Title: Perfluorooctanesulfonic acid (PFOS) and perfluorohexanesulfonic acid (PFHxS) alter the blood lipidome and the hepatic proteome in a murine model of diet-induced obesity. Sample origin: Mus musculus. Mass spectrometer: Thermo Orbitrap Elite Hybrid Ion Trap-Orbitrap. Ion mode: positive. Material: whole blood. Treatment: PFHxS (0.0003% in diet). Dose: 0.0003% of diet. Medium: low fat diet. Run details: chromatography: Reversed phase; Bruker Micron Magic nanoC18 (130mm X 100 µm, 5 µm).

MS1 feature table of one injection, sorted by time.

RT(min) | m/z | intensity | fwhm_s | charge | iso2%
41.07 | 998.287 | 4.7e3 | 63 | 1 | 80
41.07 | 605.135 | 4.7e3 | 25 | 1 | -
41.07 | 710.147 | 4.5e3 | 58 | - | -
41.07 | 697.058 | 4.2e3 | 29 | - | -
41.07 | 702.212 | 3.8e3 | 28 | - | -
41.07 | 746.604 | 3.7e3 | 31 | - | -
41.07 | 354.709 | 3.6e3 | 14 | - | -
41.07 | 355.427 | 3.4e3 | 25 | - | -
41.07 | 1004.244 | 3.3e3 | 58 | 1 | -
41.07 | 385.293 | 3.3e3 | 24 | - | -
41.07 | 949.218 | 3.1e3 | 28 | 1 | -
41.07 | 1003.242 | 3.1e3 | 55 | - | -
41.07 | 703.213 | 3.0e3 | 28 | - | -
41.07 | 354.728 | 2.8e3 | 22 | - | -
41.07 | 355.411 | 2.8e3 | 25 | - | -
41.07 | 931.223 | 2.7e3 | 18 | - | -
41.07 | 354.719 | 2.7e3 | 26 | - | -
41.07 | 354.596 | 2.7e3 | 25 | - | -
41.07 | 747.572 | 2.6e3 | 28 | - | -
41.07 | 544.338 | 2.6e3 | 22 | - | -
41.07 | 1055.296 | 2.6e3 | 45 | 1 | 42
41.07 | 354.816 | 2.6e3 | 28 | - | -
41.07 | 355.558 | 2.6e3 | 35 | - | -
41.07 | 507.066 | 2.5e3 | 29 | - | -
41.07 | 930.224 | 2.5e3 | 53 | - | -
41.07 | 354.690 | 2.4e3 | 21 | - | -
41.07 | 355.435 | 2.4e3 | 25 | - | -
41.07 | 354.767 | 2.4e3 | 20 | - | -
41.07 | 1147.325 | 2.3e3 | 77 | 1 | 53
41.07 | 913.192 | 2.3e3 | 63 | - | -
41.07 | 914.193 | 2.3e3 | 29 | 1 | -
41.07 | 575.412 | 2.2e3 | 25 | - | -
41.07 | 531.386 | 2.2e3 | 18 | - | -
41.07 | 419.038 | 2.2e3 | 42 | - | -
41.07 | 354.578 | 2.2e3 | 35 | - | -
41.07 | 400.005 | 2.2e3 | 28 | - | -
41.07 | 767.153 | 2.2e3 | 101 | 1 | -
41.07 | 857.184 | 2.2e3 | 25 | - | -
41.07 | 1025.234 | 2.1e3 | 29 | - | -
41.07 | 875.179 | 2.0e3 | 25 | - | -
41.07 | 355.663 | 1.9e3 | 25 | - | -
41.07 | 699.057 | 1.9e3 | 28 | - | -
41.07 | 567.068 | 1.9e3 | 42 | - | -
41.07 | 384.987 | 1.8e3 | 34 | - | -
41.07 | 355.640 | 1.8e3 | 21 | - | -
41.07 | 386.970 | 1.8e3 | 17 | - | -
41.07 | 771.077 | 1.8e3 | 25 | - | -
41.07 | 720.589 | 1.8e3 | 29 | - | -
41.07 | 463.948 | 1.7e3 | 35 | - | -
41.07 | 679.154 | 1.6e3 | 24 | - | -
41.07 | 354.634 | 1.5e3 | 37 | - | -
41.07 | 502.141 | 1.5e3 | 34 | - | -
41.07 | 834.219 | 1.5e3 | 28 | - | -
41.07 | 354.798 | 1.5e3 | 37 | - | -
41.07 | 355.604 | 1.4e3 | 33 | - | -
41.07 | 1153.280 | 1.4e3 | 49 | - | -
41.07 | 402.358 | 1.3e3 | 92 | - | -
41.07 | 625.019 | 1.3e3 | 21 | - | -
41.13 | 593.156 | 1.5e4 | 14 | 1 | 19
41.13 | 417.040 | 1.5e4 | 20 | - | -
41.13 | 449.113 | 1.4e4 | 14 | - | -
41.13 | 623.039 | 1.4e4 | 29 | - | -
41.13 | 492.053 | 1.4e4 | 36 | - | -
41.13 | 579.104 | 1.3e4 | 28 | 1 | 27
41.13 | 401.021 | 1.3e4 | 28 | - | -
41.13 | 367.992 | 1.2e4 | 42 | - | -
41.13 | 554.174 | 1.1e4 | 14 | 1 | -
41.13 | 637.091 | 9.7e3 | 29 | 1 | 44
41.13 | 369.085 | 9.6e3 | 29 | - | -
41.13 | 628.193 | 9.2e3 | 21 | 1 | 36
41.13 | 374.079 | 8.7e3 | 14 | - | -
41.13 | 521.117 | 8.7e3 | 21 | 1 | 34
41.13 | 413.058 | 8.4e3 | 18 | 1 | -
41.13 | 653.123 | 7.8e3 | 25 | 1 | 38
41.13 | 651.143 | 7.5e3 | 25 | 1 | 39
41.13 | 850.250 | 7.3e3 | 98 | 1 | 64
41.13 | 667.174 | 7.2e3 | 14 | 1 | 38
41.13 | 565.052 | 7.1e3 | 25 | 1 | 34
41.13 | 491.034 | 6.3e3 | 14 | 1 | 20
41.13 | 375.077 | 6.0e3 | 18 | - | -
41.13 | 360.066 | 5.4e3 | 18 | - | -
41.13 | 776.231 | 5.0e3 | 96 | 1 | 49
41.13 | 507.101 | 4.9e3 | 25 | 1 | -
41.13 | 639.070 | 4.8e3 | 28 | 1 | 33
41.13 | 382.045 | 4.5e3 | 39 | 1 | -
41.13 | 493.049 | 4.3e3 | 28 | - | -
41.13 | 354.652 | 4.1e3 | 23 | - | -
41.13 | 354.738 | 3.9e3 | 14 | - | -
41.13 | 924.268 | 3.8e3 | 31 | 1 | 83
41.13 | 355.532 | 3.8e3 | 21 | - | -
41.13 | 873.199 | 3.8e3 | 22 | 1 | 55
41.13 | 355.382 | 3.7e3 | 14 | - | -
41.13 | 399.308 | 3.7e3 | 18 | - | -
41.13 | 355.480 | 3.7e3 | 18 | - | -
41.13 | 355.473 | 3.7e3 | 14 | - | -
41.13 | 354.643 | 3.6e3 | 23 | - | -
41.13 | 475.039 | 3.6e3 | 25 | 1 | -
41.13 | 443.334 | 3.6e3 | 22 | - | -
41.13 | 355.498 | 3.5e3 | 18 | - | -
41.13 | 355.398 | 3.4e3 | 14 | - | -
41.13 | 711.126 | 3.2e3 | 28 | 1 | 53
41.13 | 457.083 | 3.2e3 | 33 | - | -
41.13 | 355.541 | 3.2e3 | 14 | - | -
41.13 | 355.525 | 3.2e3 | 33 | - | -
41.13 | 355.403 | 3.1e3 | 28 | - | -
41.13 | 354.667 | 3.1e3 | 20 | - | -
41.13 | 403.018 | 3.0e3 | 29 | - | -
41.13 | 383.102 | 3.0e3 | 31 | - | -
41.13 | 355.597 | 3.0e3 | 21 | - | -
41.13 | 354.747 | 3.0e3 | 23 | - | -
41.13 | 711.110 | 2.9e3 | 18 | - | -
41.13 | 354.623 | 2.9e3 | 28 | - | -
41.13 | 355.459 | 2.8e3 | 22 | - | -
41.13 | 420.030 | 2.7e3 | 28 | - | -
41.13 | 487.360 | 2.7e3 | 28 | - | -
41.13 | 443.068 | 2.6e3 | 28 | - | -
41.13 | 354.754 | 2.6e3 | 26 | - | -
41.13 | 929.223 | 2.5e3 | 55 | - | -
41.13 | 354.543 | 2.5e3 | 32 | - | -
41.13 | 354.775 | 2.5e3 | 28 | - | -
41.13 | 354.660 | 2.5e3 | 25 | - | -
41.13 | 354.680 | 2.4e3 | 28 | - | -
41.13 | 414.058 | 2.4e3 | 18 | - | -
41.13 | 355.487 | 2.4e3 | 28 | - | -
41.13 | 354.610 | 2.4e3 | 28 | - | -
41.13 | 619.438 | 2.3e3 | 25 | - | -
41.13 | 536.165 | 2.3e3 | 34 | - | -
41.13 | 1221.344 | 2.1e3 | 31 | 1 | -
41.13 | 801.160 | 2.1e3 | 29 | - | -
41.13 | 713.090 | 2.0e3 | 29 | 1 | -
41.13 | 610.985 | 2.0e3 | 28 | - | -
41.13 | 389.112 | 2.0e3 | 29 | - | -
41.13 | 876.180 | 2.0e3 | 35 | 1 | -
41.13 | 728.142 | 1.9e3 | 29 | - | -
41.13 | 754.573 | 1.9e3 | 35 | - | -
41.13 | 415.357 | 1.8e3 | 36 | - | -
41.13 | 355.564 | 1.7e3 | 28 | - | -
41.13 | 1151.280 | 1.6e3 | 57 | - | -
41.13 | 681.134 | 1.5e3 | 99 | - | -
41.13 | 764.521 | 1.5e3 | 29 | - | -
41.13 | 367.336 | 1.5e3 | 45 | - | -
41.13 | 354.529 | 1.2e3 | 24 | - | -
41.20 | 788.615 | 7.0e3 | 57 | - | -
41.20 | 354.674 | 2.8e3 | 25 | - | -
41.20 | 439.204 | 2.7e3 | 22 | - | -
41.20 | 626.037 | 2.4e3 | 28 | - | -
41.20 | 355.441 | 2.3e3 | 53 | - | -
41.20 | 471.097 | 2.3e3 | 92 | - | -
41.20 | 603.156 | 2.3e3 | 32 | - | -
41.20 | 355.367 | 2.1e3 | 44 | - | -
41.20 | 355.589 | 2.1e3 | 23 | - | -
41.20 | 1054.296 | 1.9e3 | 65 | - | -
41.20 | 355.493 | 1.8e3 | 37 | - | -
41.20 | 355.347 | 1.8e3 | 33 | - | -
41.20 | 355.338 | 1.7e3 | 83 | - | -
41.20 | 733.556 | 1.6e3 | 32 | - | -
41.20 | 384.335 | 1.6e3 | 32 | - | -
41.20 | 472.079 | 1.5e3 | 36 | - | -
41.20 | 537.967 | 1.5e3 | 37 | - | -
41.20 | 355.391 | 1.5e3 | 25 | - | -
41.20 | 427.074 | 1.5e3 | 34 | - | -
41.20 | 385.960 | 1.3e3 | 29 | - | -
41.20 | 772.620 | 1.3e3 | 27 | - | -
41.20 | 1220.344 | 1.2e3 | 47 | - | -
41.20 | 684.007 | 1.2e3 | 107 | - | -
41.20 | 604.537 | 1.1e3 | 57 | - | -
41.20 | 736.575 | 1.1e3 | 48 | - | -
41.20 | 832.584 | 1.1e3 | 56 | - | -
41.26 | 354.648 | 2.2e3 | 42 | - | -
41.26 | 1146.325 | 2.2e3 | 62 | - | -
41.34 | 551.502 | 2.3e3 | 33 | 1 | -
41.34 | 354.600 | 1.7e3 | 29 | - | -
41.34 | 766.422 | 1.4e3 | 37 | - | -
41.34 | 354.758 | 1.3e3 | 19 | - | -
41.34 | 675.675 | 9.8e2 | 15 | - | -
41.34 | 593.597 | 9.6e2 | 19 | - | -
41.36 | 639.627 | 1.0e4 | 30 | 1 | 13
41.36 | 409.115 | 9.5e3 | 22 | 1 | 17
41.36 | 565.565 | 6.2e3 | 36 | 1 | -
41.36 | 369.351 | 4.9e3 | 36 | - | -
41.36 | 443.104 | 3.0e3 | 33 | - | -
41.36 | 595.583 | 2.9e3 | 33 | 1 | -
41.36 | 368.992 | 2.3e3 | 36 | - | -
41.36 | 355.464 | 2.2e3 | 34 | - | -
41.36 | 370.085 | 2.2e3 | 29 | - | -
41.36 | 546.079 | 1.7e3 | 10 | - | -
41.36 | 553.016 | 1.7e3 | 32 | - | -
41.36 | 355.444 | 1.7e3 | 8 | - | -
41.36 | 355.569 | 1.6e3 | 44 | - | -
41.36 | 508.084 | 1.5e3 | 29 | - | -
41.36 | 405.961 | 1.5e3 | 39 | - | -
41.36 | 355.577 | 1.2e3 | 84 | - | -
41.36 | 390.277 | 8.7e2 | 26 | - | -
41.36 | 421.993 | 8.0e2 | 13 | - | -
41.38 | 402.988 | 2.8e3 | 52 | - | -
41.38 | 410.382 | 2.3e3 | 19 | - | -
41.38 | 757.026 | 8.4e2 | 22 | - | -
41.43 | 354.791 | 1.3e3 | 26 | - | -
41.43 | 354.811 | 1.3e3 | 29 | - | -
41.43 | 355.354 | 1.3e3 | 39 | - | -
